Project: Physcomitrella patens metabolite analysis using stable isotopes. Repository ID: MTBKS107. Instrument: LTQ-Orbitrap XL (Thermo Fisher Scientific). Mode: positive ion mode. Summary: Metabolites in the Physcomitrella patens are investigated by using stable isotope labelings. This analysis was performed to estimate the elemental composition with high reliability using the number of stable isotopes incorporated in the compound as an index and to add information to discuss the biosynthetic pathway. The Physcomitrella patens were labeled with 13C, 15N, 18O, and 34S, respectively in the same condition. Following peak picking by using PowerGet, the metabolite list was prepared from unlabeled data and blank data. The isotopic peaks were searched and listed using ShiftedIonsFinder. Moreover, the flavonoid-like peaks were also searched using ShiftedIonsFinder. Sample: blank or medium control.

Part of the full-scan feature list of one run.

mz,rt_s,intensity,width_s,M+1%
180.990,2289,4.4e3,79,-
402.212,2289,3.6e3,56,-
590.390,2289,3.5e3,41,-
447.315,2289,3.2e3,26,-
568.333,2289,3.0e3,18,-
678.406,2289,3.0e3,31,-
347.226,2292,5.2e3,104,-
246.170,2292,4.7e3,56,-
596.364,2292,4.7e3,117,-
255.232,2292,4.0e3,69,-
376.197,2292,3.9e3,173,-
324.202,2292,3.7e3,54,-
276.181,2292,3.6e3,132,-
225.185,2292,3.6e3,23,-
500.286,2292,3.3e3,18,-
373.098,2292,3.1e3,15,-
445.280,2292,3.0e3,15,-
406.139,2294,3.9e3,74,-
408.329,2294,3.7e3,13,-
209.154,2294,3.6e3,23,-
304.300,2297,8.7e3,10,-
344.280,2297,7.3e3,199,-
149.045,2297,6.5e3,76,-
449.294,2297,6.3e3,757,-
447.278,2297,4.4e3,465,-
403.252,2297,3.6e3,23,-
507.336,2297,3.6e3,69,-
496.312,2297,3.4e3,59,-
335.225,2297,3.4e3,69,-
622.344,2297,3.3e3,43,-
427.269,2297,3.0e3,23,-
373.139,2299,7.2e3,10,-
578.390,2299,4.7e3,46,-
436.342,2299,4.6e3,81,-
664.390,2299,4.1e3,59,-
602.354,2299,4.0e3,61,-
486.343,2299,3.6e3,59,-
520.276,2299,3.5e3,38,-
476.249,2299,3.4e3,23,-
363.293,2302,1.3e4,284,-
360.274,2302,1.0e4,133,-
428.264,2302,6.0e3,627,-
510.291,2302,4.4e3,41,-
299.222,2302,4.3e3,13,-
581.345,2302,4.1e3,99,-
378.285,2302,3.7e3,83,-
432.332,2302,3.6e3,23,-
401.254,2302,3.5e3,36,-
662.375,2302,3.5e3,28,-
401.217,2302,3.4e3,15,-
188.633,2302,3.4e3,28,-
359.299,2302,3.2e3,13,-
339.180,2302,3.2e3,23,-
383.243,2304,4.8e3,107,-
201.112,2304,4.4e3,148,-
157.122,2304,2.9e3,23,-
331.231,2307,4.9e3,92,-
149.023,2307,4.7e3,36,-
372.319,2307,4.1e3,107,-
320.243,2307,3.4e3,26,-
311.185,2312,1.3e4,53,-
465.289,2312,4.3e3,79,-
583.206,2312,3.2e3,13,-
285.170,2315,1.3e4,130,-
372.238,2315,1.0e4,586,-
327.180,2315,7.3e3,152,-
198.400,2315,6.7e3,84,-
183.138,2315,5.0e3,222,-
290.160,2315,4.7e3,41,-
376.288,2315,4.4e3,87,-
491.305,2315,4.1e3,53,-
125.096,2315,4.0e3,15,-
540.338,2315,3.9e3,43,-
434.170,2315,3.6e3,33,-
271.190,2317,9.2e3,69,-
169.977,2317,4.5e3,33,-
435.278,2317,4.0e3,33,-
255.123,2317,3.9e3,184,-
442.316,2317,3.7e3,23,-
333.210,2317,3.2e3,23,-
287.149,2320,5.3e3,223,-
251.164,2320,4.8e3,201,-
403.233,2320,4.7e3,122,-
452.286,2320,4.3e3,79,-
692.421,2320,4.1e3,23,-
461.275,2320,3.7e3,46,-
418.298,2320,3.6e3,25,-
151.112,2320,3.4e3,28,-
500.286,2320,3.3e3,33,-
584.204,2320,3.0e3,15,-
386.290,2322,1.3e4,36,-
432.238,2322,9.8e3,10,-
534.364,2322,4.6e3,51,-
602.390,2322,3.9e3,56,-
648.359,2322,3.7e3,31,-
445.280,2322,3.4e3,25,-
387.180,2325,8.6e3,18,-
673.481,2325,4.1e3,36,-
463.310,2325,3.9e3,81,-
520.275,2325,3.7e3,36,-
371.207,2325,3.5e3,36,-
171.138,2327,6.3e3,100,-
562.395,2327,4.3e3,36,-
227.164,2327,4.0e3,43,-
255.232,2327,3.9e3,23,-
414.321,2327,3.7e3,25,-
281.175,2327,3.7e3,36,-
215.164,2327,3.0e3,38,-
285.206,2330,1.2e4,51,-
139.112,2330,5.3e3,370,-
662.375,2330,3.7e3,18,-
582.348,2330,3.5e3,18,-
253.180,2332,1.1e4,94,-
237.149,2332,7.1e3,395,-
113.060,2332,6.0e3,385,-
566.317,2332,5.9e3,148,-
257.175,2332,4.7e3,36,-
324.202,2332,4.1e3,51,-
262.165,2332,3.8e3,28,-
690.406,2332,3.8e3,18,-
389.236,2332,3.7e3,15,-
676.390,2332,3.7e3,15,-
188.635,2332,3.4e3,74,-
298.238,2335,5.4e3,25,-
257.193,2335,5.0e3,13,-
198.397,2335,4.7e3,23,-
313.165,2335,4.0e3,115,-
316.176,2335,3.9e3,28,-
211.169,2335,3.4e3,48,-
196.091,2338,3.6e3,15,-
253.216,2340,4.8e3,31,-
646.380,2340,4.0e3,41,-
311.222,2343,1.2e4,573,-
267.196,2343,5.6e3,184,-
287.185,2343,5.4e3,627,-
357.191,2343,5.4e3,484,-
167.107,2343,4.8e3,722,-
361.241,2343,4.3e3,48,-
301.201,2343,4.2e3,84,-
101.060,2343,4.0e3,30,-
343.175,2343,3.9e3,20,-
510.291,2343,3.6e3,18,-
109.101,2343,3.5e3,18,-
188.619,2343,3.4e3,59,-
188.633,2343,3.3e3,30,-
452.286,2343,3.1e3,23,-
232.980,2345,5.7e3,15,-
616.369,2345,4.9e3,171,-
345.227,2345,4.3e3,15,-
174.953,2345,4.3e3,110,-
578.317,2348,5.4e3,99,-
139.988,2348,3.6e3,23,-
572.343,2350,5.6e3,53,-
534.364,2350,5.0e3,61,-
356.243,2350,5.0e3,156,-
566.354,2350,4.9e3,157,-
604.333,2350,4.6e3,122,-
505.320,2350,4.6e3,69,-
421.263,2350,4.2e3,56,-
155.143,2350,4.1e3,56,-
121.101,2350,3.9e3,51,-
188.630,2350,3.8e3,64,-
477.289,2350,3.8e3,43,-
528.353,2350,3.4e3,15,-
223.096,2353,1.3e4,13,-
269.175,2353,1.0e4,434,-
149.023,2353,6.0e3,31,-
404.301,2353,5.4e3,48,-
426.270,2353,4.6e3,79,-
197.081,2353,4.1e3,77,-
281.051,2353,3.7e3,31,-
358.259,2355,1.2e4,333,-
177.055,2355,9.5e3,10,-
530.296,2355,5.2e3,309,-
415.233,2355,4.4e3,130,-
583.207,2355,3.9e3,41,-
519.336,2355,3.8e3,20,-
443.264,2355,3.8e3,23,-
435.278,2355,3.4e3,20,-
188.623,2355,3.0e3,13,-
406.138,2358,4.7e3,28,-
200.996,2358,4.6e3,84,-
169.977,2358,4.1e3,54,-
508.275,2358,3.5e3,20,-
366.249,2358,3.5e3,33,-
178.035,2358,3.4e3,23,-
426.289,2358,3.1e3,28,-
331.002,2360,1.0e4,20,-
632.401,2360,4.6e3,135,-
452.249,2360,3.3e3,43,-
346.186,2363,4.6e3,71,-
652.390,2363,3.9e3,13,-
535.331,2363,3.8e3,23,-
344.316,2365,5.5e3,31,-
514.301,2365,4.6e3,26,-
370.222,2365,4.0e3,33,-
290.160,2365,4.0e3,13,-
371.243,2365,4.0e3,46,-
524.307,2365,3.8e3,41,-
393.268,2365,3.7e3,49,-
540.338,2365,3.6e3,25,-
516.281,2365,3.6e3,28,-
401.217,2365,3.3e3,15,-
622.343,2365,3.3e3,51,-
320.243,2368,3.4e3,20,-
662.375,2368,3.3e3,20,-
630.385,2373,3.4e3,21,-
678.406,2373,3.3e3,21,-
461.330,2373,3.0e3,21,-
389.236,2373,2.9e3,23,-
673.480,2376,4.0e3,28,-
324.202,2376,4.0e3,21,-
125.096,2376,3.8e3,43,-
582.349,2376,3.5e3,26,-
257.175,2378,5.0e3,115,-
111.080,2378,3.9e3,107,-
296.230,2378,3.3e3,28,-
408.278,2378,3.2e3,33,-
227.201,2381,7.0e3,41,-
330.290,2381,4.7e3,156,-
137.132,2381,4.4e3,15,-
433.299,2383,4.5e3,92,-
347.226,2383,4.3e3,79,-
123.117,2383,3.4e3,36,-
420.314,2383,3.2e3,15,-
309.206,2386,8.9e3,353,-
401.253,2389,3.5e3,15,-
371.207,2389,3.2e3,23,-
356.280,2391,1.1e4,329,-
272.222,2391,1.0e4,28,-
421.317,2391,8.3e3,10,-
342.264,2391,7.6e3,26,-
339.235,2391,5.8e3,377,-
343.248,2394,8.7e3,44,-
287.149,2394,4.8e3,85,-
646.380,2394,4.3e3,36,-
355.322,2394,4.0e3,15,-
121.101,2394,3.9e3,51,-
139.988,2394,3.7e3,23,-
420.223,2396,4.2e3,36,-
544.384,2396,3.6e3,13,-
540.338,2396,3.5e3,13,-
157.122,2396,3.2e3,26,-
287.222,2399,4.7e3,36,-
328.285,2399,4.0e3,38,-
209.154,2399,3.7e3,31,-
269.211,2401,1.2e4,71,-
325.237,2401,3.9e3,33,-
454.265,2401,3.1e3,15,-
518.369,2404,5.5e3,18,-
433.299,2404,5.0e3,56,-
652.390,2404,4.3e3,56,-
461.294,2404,4.3e3,20,-
314.269,2404,4.2e3,64,-
445.280,2404,4.2e3,48,-
251.201,2406,4.4e3,13,-
676.391,2406,3.7e3,20,-
223.133,2406,3.5e3,31,-
178.036,2406,3.1e3,41,-
361.277,2409,7.0e3,494,-
401.217,2409,3.2e3,26,-
307.248,2412,1.3e4,20,-
139.075,2412,7.3e3,890,-
324.275,2412,7.3e3,15,-
352.306,2412,6.7e3,20,-
198.399,2412,6.7e3,46,-
566.354,2412,5.7e3,117,-
342.300,2412,5.4e3,256,-
315.253,2412,5.2e3,41,-
392.301,2412,5.2e3,122,-
664.390,2412,5.1e3,69,-
836.537,2412,5.0e3,181,-
458.348,2412,4.6e3,20,-
435.279,2412,4.4e3,26,-
650.411,2412,4.3e3,77,-
443.264,2412,4.1e3,38,-
137.132,2412,4.0e3,28,-
578.317,2412,4.0e3,41,-
516.281,2412,3.9e3,46,-
638.411,2412,3.7e3,23,-
290.160,2412,3.6e3,66,-
622.343,2412,3.6e3,18,-
574.395,2412,3.6e3,26,-
662.411,2412,3.5e3,38,-
507.336,2412,3.5e3,20,-
371.207,2412,3.3e3,23,-
188.630,2412,3.3e3,38,-
188.618,2412,3.0e3,28,-
447.278,2414,4.3e3,38,-
163.991,2417,5.4e3,261,-
528.353,2417,4.5e3,41,-
184.003,2417,4.2e3,51,-
425.253,2417,3.7e3,26,-
464.249,2417,3.6e3,18,-
388.306,2419,4.2e3,56,-
416.337,2419,4.1e3,43,-
139.112,2422,5.0e3,145,-
581.345,2422,4.4e3,66,-
344.316,2422,3.4e3,15,-
542.333,2422,3.4e3,38,-
149.045,2424,4.9e3,69,-
755.536,2424,4.8e3,41,-
461.294,2429,4.1e3,23,-
174.953,2429,3.8e3,23,-
280.126,2432,1.1e4,432,-
299.222,2432,5.6e3,244,-
111.080,2432,5.1e3,38,-
406.139,2432,4.4e3,41,-
353.341,2432,3.5e3,36,-
410.238,2432,3.4e3,41,-
441.248,2432,3.2e3,25,-
267.123,2435,1.1e4,13,-
387.180,2435,8.6e3,10,-
125.986,2435,3.4e3,13,-
199.133,2437,4.1e3,148,-
341.232,2437,3.6e3,36,-
426.270,2437,3.3e3,13,-
369.264,2440,4.0e3,28,-
209.117,2440,3.9e3,148,-
243.196,2442,4.4e3,15,-
255.123,2442,3.4e3,41,-
580.333,2445,4.9e3,194,-
577.957,2445,4.0e3,23,-
458.348,2445,3.8e3,28,-
564.302,2445,3.8e3,23,-
678.406,2445,3.6e3,51,-
427.269,2447,5.0e3,59,-
522.364,2447,4.2e3,36,-
560.307,2447,4.2e3,88,-
674.411,2447,4.0e3,15,-
227.201,2447,4.0e3,34,-
200.996,2447,4.0e3,15,-
465.289,2447,3.8e3,59,-
616.369,2450,4.7e3,81,-
706.437,2450,4.6e3,45,-
347.226,2450,4.2e3,28,-
386.217,2450,4.1e3,31,-
610.380,2450,3.8e3,18,-
323.185,2450,3.4e3,13,-
514.301,2452,4.7e3,74,-
420.223,2452,4.2e3,23,-
251.201,2452,3.9e3,23,-
323.240,2452,3.9e3,57,-
646.416,2452,3.7e3,23,-
622.416,2452,3.5e3,16,-
178.035,2452,3.3e3,23,-
276.181,2452,3.1e3,20,-
391.109,2455,1.3e4,321,-
360.311,2455,4.6e3,18,-
476.249,2455,4.1e3,31,-
184.003,2455,4.0e3,71,-
385.259,2455,3.9e3,23,-
188.614,2455,3.2e3,21,-
345.263,2455,3.2e3,21,-
364.197,2455,3.1e3,15,-
297.206,2457,7.2e3,509,-
153.091,2457,7.0e3,721,-
404.301,2457,6.5e3,156,-
604.333,2457,4.8e3,124,-
229.199,2457,4.3e3,57,-
169.122,2457,4.2e3,24,-
572.380,2457,3.2e3,18,-
157.086,2460,1.1e4,698,-
271.190,2460,8.5e3,95,-
299.185,2460,7.9e3,70,-
198.394,2460,7.7e3,89,-
343.212,2460,6.4e3,481,-
476.358,2460,5.4e3,159,-
464.249,2460,5.3e3,44,-
286.201,2460,5.2e3,13,-
342.228,2460,5.1e3,51,-
322.186,2460,4.9e3,262,-
630.385,2460,4.9e3,29,-
518.369,2460,4.5e3,41,-
371.156,2460,4.5e3,28,-
520.276,2460,4.2e3,145,-
281.211,2460,3.8e3,42,-
188.628,2460,3.7e3,21,-
445.280,2460,3.6e3,21,-
226.155,2463,6.8e3,251,-
650.375,2463,6.1e3,205,-
173.132,2463,5.0e3,40,-
221.190,2463,4.9e3,19,-
274.201,2463,4.1e3,21,-
211.169,2463,3.9e3,37,-
188.618,2463,3.5e3,29,-
648.395,2465,7.2e3,105,-
650.411,2465,4.9e3,68,-
426.270,2465,4.6e3,34,-
174.953,2465,4.6e3,32,-
253.216,2465,4.3e3,113,-
519.336,2465,4.0e3,49,-
456.332,2465,3.8e3,13,-
181.122,2468,9.3e3,955,-
167.055,2468,8.9e3,346,-
400.269,2468,7.3e3,525,-
329.232,2468,6.6e3,177,-
227.164,2468,5.4e3,103,-
427.269,2468,4.6e3,56,-
500.286,2468,4.2e3,88,-
